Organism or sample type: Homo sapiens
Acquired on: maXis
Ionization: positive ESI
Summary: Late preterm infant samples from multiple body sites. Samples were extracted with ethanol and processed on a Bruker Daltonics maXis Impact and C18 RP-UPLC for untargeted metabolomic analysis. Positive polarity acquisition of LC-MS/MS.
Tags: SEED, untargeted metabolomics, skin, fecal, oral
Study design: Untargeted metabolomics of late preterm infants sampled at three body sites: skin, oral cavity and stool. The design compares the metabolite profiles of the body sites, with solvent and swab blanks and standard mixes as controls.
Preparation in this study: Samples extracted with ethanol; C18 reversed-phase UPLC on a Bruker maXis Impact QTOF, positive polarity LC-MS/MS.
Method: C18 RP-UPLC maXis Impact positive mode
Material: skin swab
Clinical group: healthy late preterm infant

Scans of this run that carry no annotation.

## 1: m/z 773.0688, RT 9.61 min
mz,intensity
505.3366,100
447.2951,99
563.3775,83
389.2509,79
117.0907,72
621.4199,65
679.4613,65
157.1039,54
737.5047,52
175.1328,49

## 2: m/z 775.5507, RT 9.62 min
mz,intensity
447.2947,100
117.0911,93
505.3352,86
389.2506,76
563.3793,69
621.4218,69
175.1318,68
115.0754,58
679.4662,48
737.5051,45

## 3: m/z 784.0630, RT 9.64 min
mz,intensity
447.2966,100
563.3826,71
186.1222,67
117.0893,56
389.2509,54
175.1308,53
505.3361,49
99.0821,46
679.4588,45
448.3026,43

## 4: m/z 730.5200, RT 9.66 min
mz,intensity
727.9760,100
727.4733,98
728.4852,30
728.9813,18
166.1279,15
108.0849,12
175.1327,11
184.0763,10
137.1052,9
115.0750,9

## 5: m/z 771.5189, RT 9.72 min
mz,intensity
771.5167,100
447.2916,9
387.2379,6
679.4629,6
115.0745,5
175.1332,5
505.3326,5
389.2483,5
563.3721,5
117.0925,5

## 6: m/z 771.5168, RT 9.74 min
mz,intensity
771.5199,100
115.0760,11
337.1038,8
679.4596,7
749.0177,6
175.1329,6
505.3345,6
447.2954,5
563.3721,5
387.2325,5

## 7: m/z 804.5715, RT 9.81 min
mz,intensity
389.2517,100
117.0918,94
505.3365,86
563.3757,86
621.4157,79
447.2927,79
175.1328,61
679.4580,57
737.5064,54
115.0747,50

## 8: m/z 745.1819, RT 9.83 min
mz,intensity
745.1811,100
475.2911,8
87.0453,6
438.2903,5
409.2669,5
108.0843,5
563.3792,5
175.1344,5
679.4744,5
496.3276,4

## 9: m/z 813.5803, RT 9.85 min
mz,intensity
337.1099,100
117.0924,97
679.4626,92
505.3291,87
186.1249,79
389.2479,79
447.2957,69
365.1367,65
621.4216,64
680.4658,63

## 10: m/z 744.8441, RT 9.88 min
mz,intensity
744.8452,100
409.2675,7
496.3318,5

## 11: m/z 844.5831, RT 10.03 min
mz,intensity
844.5839,100
186.1267,3
621.4179,2
505.3302,2
737.4980,2
389.2519,2
563.3811,2
117.0910,2
447.2990,2
175.1364,1

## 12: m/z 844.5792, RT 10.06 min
mz,intensity
844.5822,100
337.1082,3
117.0901,2
545.3538,2
175.1292,2
621.4127,2
157.1038,2
186.1264,2
448.3061,2
115.0744,2

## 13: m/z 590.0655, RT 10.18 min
mz,intensity
590.0675,100
174.0706,5
155.0806,3
175.0697,3
505.3309,3
232.1106,2
203.0975,2

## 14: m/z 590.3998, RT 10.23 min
mz,intensity
590.4005,100
232.1127,4
563.3790,3
117.0922,3
174.0726,3
389.2612,2
203.0911,2
261.1366,2
307.1021,2
467.3093,2

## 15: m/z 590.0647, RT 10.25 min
mz,intensity
590.0656,100
174.0704,4
203.0903,4
232.1112,4
155.0777,3
249.0635,3
261.1327,2
505.3283,2
559.0257,2
539.2725,2

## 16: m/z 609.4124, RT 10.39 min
mz,intensity
609.4122,100
174.0713,3
232.1156,2
313.2055,2
447.2984,2
155.0769,2
505.3337,2
249.0635,2
389.2538,2
409.2691,2

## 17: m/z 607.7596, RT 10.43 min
mz,intensity
174.0707,100
232.1132,96
203.0939,92
155.0775,91
438.2869,79
447.2946,76
505.3323,73
261.1346,70
262.1323,49
233.1065,47

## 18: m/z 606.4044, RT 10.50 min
mz,intensity
447.2944,100
174.0724,93
203.0922,92
117.0906,55
233.1133,52
232.1145,49
438.7923,48
409.2656,45
175.0776,43
423.1837,40

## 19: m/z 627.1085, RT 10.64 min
mz,intensity
624.0350,100
625.0413,14
542.0091,11
623.0333,8
447.2906,5
505.3414,5
232.1117,4
563.3793,4
409.2654,4
624.3815,4

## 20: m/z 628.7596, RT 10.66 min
mz,intensity
628.7605,100
447.2953,3
621.4257,2
389.2463,2
232.1139,2
438.2951,2
505.3371,2
117.0916,2
409.2652,2
286.8854,2

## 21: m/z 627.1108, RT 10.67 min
mz,intensity
624.0346,100
625.0374,12
542.0104,10
623.0319,10
389.2528,7
621.4229,6
409.2672,5
117.0911,5
447.2918,5
467.3083,5

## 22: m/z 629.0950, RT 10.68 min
mz,intensity
629.0947,100
621.4230,3
438.2869,3
174.0715,3
563.3758,3
505.3364,2
389.2518,2
409.2718,2
467.3123,2
447.2936,1

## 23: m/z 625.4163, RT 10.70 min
mz,intensity
622.0298,100
623.0328,26
540.0063,11
477.9898,4
558.0170,4
475.9938,3

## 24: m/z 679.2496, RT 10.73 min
mz,intensity
365.1362,100
337.1043,43
366.1366,17
338.1113,10
677.4124,9
290.8762,5
367.1375,4
288.8775,4

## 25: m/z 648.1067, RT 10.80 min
mz,intensity
648.1056,100
337.1047,37
338.1055,8
380.2429,3
186.1222,3
117.0929,3
563.3724,3
157.1015,3
447.2850,2
438.7918,2

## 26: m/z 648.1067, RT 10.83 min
mz,intensity
648.1060,100
337.1038,20
338.1046,4
438.2899,3
467.3130,3
447.2934,3
621.4213,3
380.2425,3
117.0929,3
261.1355,3

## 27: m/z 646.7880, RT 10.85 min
mz,intensity
337.1041,100
505.3366,32
447.2932,29
232.1131,27
117.0907,23
351.2233,21
313.1942,19
621.4232,19
409.7661,18
389.2529,18

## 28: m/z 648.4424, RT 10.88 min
mz,intensity
648.4413,100
337.1049,16
621.4214,5
447.2933,4
409.2680,4
389.2510,3
505.3340,3
438.2910,3
117.0920,3
331.2112,3

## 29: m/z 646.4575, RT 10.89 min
mz,intensity
467.3095,100
505.3325,94
337.1061,93
447.2932,92
117.0902,91
496.3316,86
621.4136,85
438.2841,81
157.1034,77
389.2502,73

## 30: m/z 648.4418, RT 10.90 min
mz,intensity
648.4417,100
337.1053,13
447.2928,4
563.3789,3
438.2850,3
621.4244,3
389.2477,3
467.3069,2
505.3396,2
117.0913,2

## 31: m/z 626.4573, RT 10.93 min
mz,intensity
623.0324,100
624.0347,25
541.0090,11
559.0195,4
478.9940,3
622.0298,3
542.0109,2
476.9989,2
477.9907,2
540.0083,2

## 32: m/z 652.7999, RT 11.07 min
mz,intensity
337.1047,100
338.1099,23
108.0866,11
649.1063,10
649.4362,10
137.1042,8
233.1723,7
195.1500,7
563.3877,7
157.1219,7

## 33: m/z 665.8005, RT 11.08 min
mz,intensity
447.2942,100
496.3319,74
467.3079,72
409.2665,71
505.3398,66
525.3466,53
663.4710,53
563.3813,49
621.4164,46
233.1727,42

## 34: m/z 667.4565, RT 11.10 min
mz,intensity
667.4530,100
621.4169,5
409.2675,4
447.2970,4
563.3724,4
505.3349,4
496.3280,3
438.2890,3
380.2454,3
467.3120,3

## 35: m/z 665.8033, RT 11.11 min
mz,intensity
621.4163,100
438.2828,95
447.2920,95
389.2499,91
505.3472,88
409.2640,65
496.3294,61
467.8110,58
525.3419,58
313.1974,55

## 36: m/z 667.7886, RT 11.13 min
mz,intensity
667.7885,100
447.2964,4
380.2468,3
409.2674,3
496.3270,3
621.4178,3
438.2835,3
563.3816,3
467.3089,3
389.2414,2

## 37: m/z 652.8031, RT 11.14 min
mz,intensity
337.1053,100
338.1084,17
108.0859,16
87.0456,9
447.2928,8
117.0912,7
175.1347,7
137.1055,7
99.0806,6
115.0744,5

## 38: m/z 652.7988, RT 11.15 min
mz,intensity
337.1058,100
338.1060,26
108.0862,18
117.0895,18
175.1323,17
505.3326,12
166.1271,10
389.2570,9
99.0809,9
447.2951,9

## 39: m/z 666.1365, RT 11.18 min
mz,intensity
409.2673,100
505.3350,78
621.4174,75
380.2478,68
438.2893,66
447.2915,64
496.3287,61
389.2504,56
351.2231,56
409.7682,43

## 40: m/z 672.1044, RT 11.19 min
mz,intensity
668.4586,100
668.7947,58
669.1221,24
286.8859,13
668.1105,10
232.1172,9
672.1121,9
288.8814,8
505.3413,8
621.4230,8

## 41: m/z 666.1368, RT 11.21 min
mz,intensity
389.2514,100
467.3083,95
409.2664,93
505.3375,90
563.3709,82
380.2487,80
447.2927,79
438.2861,72
621.4221,70
525.3514,51

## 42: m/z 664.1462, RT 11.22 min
mz,intensity
447.2942,100
438.2892,92
467.3084,81
409.2666,77
621.4214,72
467.8115,68
505.3359,67
389.2501,66
496.8299,62
525.3486,61

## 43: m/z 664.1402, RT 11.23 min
mz,intensity
438.2870,100
447.2938,86
409.2686,77
467.3110,71
389.2511,64
467.8099,58
496.3276,54
380.7487,49
525.3517,48
563.3767,48

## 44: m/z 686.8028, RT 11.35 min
mz,intensity
686.8030,100
467.3031,7
679.4594,5
447.2960,5
437.2859,5
496.8252,4
505.3368,4
496.3319,4
467.8177,4
621.4164,3

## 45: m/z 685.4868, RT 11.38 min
mz,intensity
496.3284,100
447.2953,88
409.2678,83
438.2890,77
467.8115,77
467.3082,74
438.7894,70
679.4530,69
505.3396,66
563.3722,65

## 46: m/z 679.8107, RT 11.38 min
mz,intensity
365.1367,100
337.1049,48
366.1409,25
677.1240,24
676.7825,18
525.3517,17
496.3286,15
409.2625,13
677.4538,13
447.2954,13

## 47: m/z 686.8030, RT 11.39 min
mz,intensity
686.8006,100
447.2950,6
389.2521,5
679.4551,5
438.2879,5
467.3111,4
496.3281,4
525.3541,4
117.0904,4
563.3765,4

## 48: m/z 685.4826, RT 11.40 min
mz,intensity
409.2691,100
467.3116,82
447.2949,73
380.2411,72
438.2819,63
117.0919,58
679.4665,58
389.2475,55
621.4193,54
505.3336,48

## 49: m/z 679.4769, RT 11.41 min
mz,intensity
365.1358,100
337.1052,47
447.2975,20
338.1089,15
117.0920,14
467.3138,13
438.2876,13
409.2682,12
366.1384,12
525.3453,11

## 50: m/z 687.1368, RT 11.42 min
mz,intensity
687.1357,100
621.4171,5
447.2910,5
467.3097,5
679.4608,5
409.2667,5
438.2855,5
496.3317,4
505.3360,4
525.3512,4

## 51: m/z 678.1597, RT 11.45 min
mz,intensity
365.1367,100
337.1046,41
467.3119,22
366.1411,19
409.2643,18
447.2946,18
380.2420,17
389.2500,17
496.3293,16
438.2859,14

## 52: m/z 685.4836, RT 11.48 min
mz,intensity
447.2910,100
621.4172,88
467.3098,88
679.4669,83
505.3399,79
438.2887,75
496.3320,74
409.2674,72
389.2512,67
563.3784,64

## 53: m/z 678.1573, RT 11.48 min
mz,intensity
365.1361,100
337.1028,45
467.3094,24
389.2521,20
438.2871,19
496.3293,18
380.2464,18
409.2677,17
447.2889,17
366.1363,15

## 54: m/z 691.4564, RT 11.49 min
mz,intensity
687.8048,100
688.1412,51
688.4786,28
687.4653,17
688.8116,7
621.4169,6
679.4558,6
687.1409,5
423.1870,5
563.3752,4

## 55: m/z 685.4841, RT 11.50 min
mz,intensity
621.4152,100
679.4610,93
438.2876,92
117.0906,85
505.3387,84
467.3111,84
447.2939,83
409.2663,77
380.2487,73
563.3765,69

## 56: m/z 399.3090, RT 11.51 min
mz,intensity
399.3107,100
117.9555,11
115.9644,8
133.9755,7
177.9796,6
116.9679,5

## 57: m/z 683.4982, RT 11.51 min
mz,intensity
409.2658,100
438.2898,92
467.3093,89
447.2925,87
496.3295,85
505.3339,76
679.4625,67
380.2475,64
117.0908,63
525.3527,61

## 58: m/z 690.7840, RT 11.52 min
mz,intensity
687.1359,100
687.4700,85
687.8054,51
688.1406,21
686.8049,8
688.4731,7

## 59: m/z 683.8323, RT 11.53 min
mz,intensity
467.3055,100
496.3294,98
438.2881,97
409.2671,91
380.2485,80
679.4637,79
447.2935,77
505.3313,76
621.4163,72
438.7892,72

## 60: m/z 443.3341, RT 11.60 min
mz,intensity
443.3354,100
389.1724,8
441.3195,5

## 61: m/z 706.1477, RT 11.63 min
mz,intensity
706.1486,100
365.1354,61
505.3402,8
351.2293,7
186.1230,7
679.4611,6
366.1343,6
380.2449,6
447.2857,5
496.3284,5

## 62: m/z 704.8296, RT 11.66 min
mz,intensity
365.1357,100
438.2850,25
467.3102,21
409.2672,19
366.1382,18
563.3796,16
496.8212,14
447.2914,13
679.4608,13
621.4287,13

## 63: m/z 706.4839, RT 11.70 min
mz,intensity
706.4833,100
365.1392,14
409.2640,5
438.2893,5
447.2920,4
496.3302,4
389.2510,4
366.1396,4
505.3370,4
467.3082,3

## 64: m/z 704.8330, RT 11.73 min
mz,intensity
365.1354,100
447.2889,60
409.2656,53
467.3105,51
438.2859,48
496.3291,48
621.4221,45
467.8111,43
389.2509,42
679.4569,40

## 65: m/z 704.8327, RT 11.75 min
mz,intensity
365.1342,100
467.3066,51
409.2669,41
438.2904,39
563.3798,38
389.2508,37
447.2936,34
525.3503,34
679.4578,33
496.3305,33

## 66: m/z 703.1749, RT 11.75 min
mz,intensity
409.2692,100
467.3127,96
438.2911,94
447.2931,76
496.3314,76
525.3520,75
389.2495,71
679.4606,68
505.3336,65
438.7904,65

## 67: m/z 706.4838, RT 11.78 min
mz,intensity
706.4836,100
365.1358,8
447.2946,5
467.3094,4
438.2878,4
380.2465,4
389.2521,4
679.4620,3
563.3757,3
409.2672,3

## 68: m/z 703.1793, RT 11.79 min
mz,intensity
409.2670,100
679.4561,96
496.3332,91
447.2950,90
365.1361,89
438.2880,83
505.3371,73
467.3122,68
621.4232,66
380.2469,56

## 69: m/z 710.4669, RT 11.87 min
mz,intensity
706.8179,100
707.1513,78
707.4858,33
365.1372,19
706.4787,15
707.8177,9
708.1468,2
366.1386,2

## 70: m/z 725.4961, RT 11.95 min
mz,intensity
725.4935,100
679.4597,13
496.3298,13
438.2740,11
467.3063,9
506.3489,7
525.3519,7
553.3596,7

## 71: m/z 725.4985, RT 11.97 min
mz,intensity
725.4954,100
496.3304,6
679.4688,5
447.3029,4

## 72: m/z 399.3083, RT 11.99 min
mz,intensity
399.3076,100
115.9622,20
116.9713,10
151.9793,7
117.9601,7
397.2889,7

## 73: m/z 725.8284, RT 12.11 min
mz,intensity
725.8311,100
496.3300,3
467.3087,3
438.2819,3
409.2665,2

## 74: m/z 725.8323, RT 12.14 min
mz,intensity
725.8297,100
438.2885,3
447.2899,2
467.3019,2
505.3376,1
409.2687,1
496.3220,1
583.3849,1
438.7902,1
409.7704,1

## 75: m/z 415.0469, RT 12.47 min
mz,intensity
149.0591,100
105.0335,33
283.0266,30
238.9992,21
212.9824,15
150.9837,9
195.0089,8
150.0612,8
284.0285,5
265.0128,5
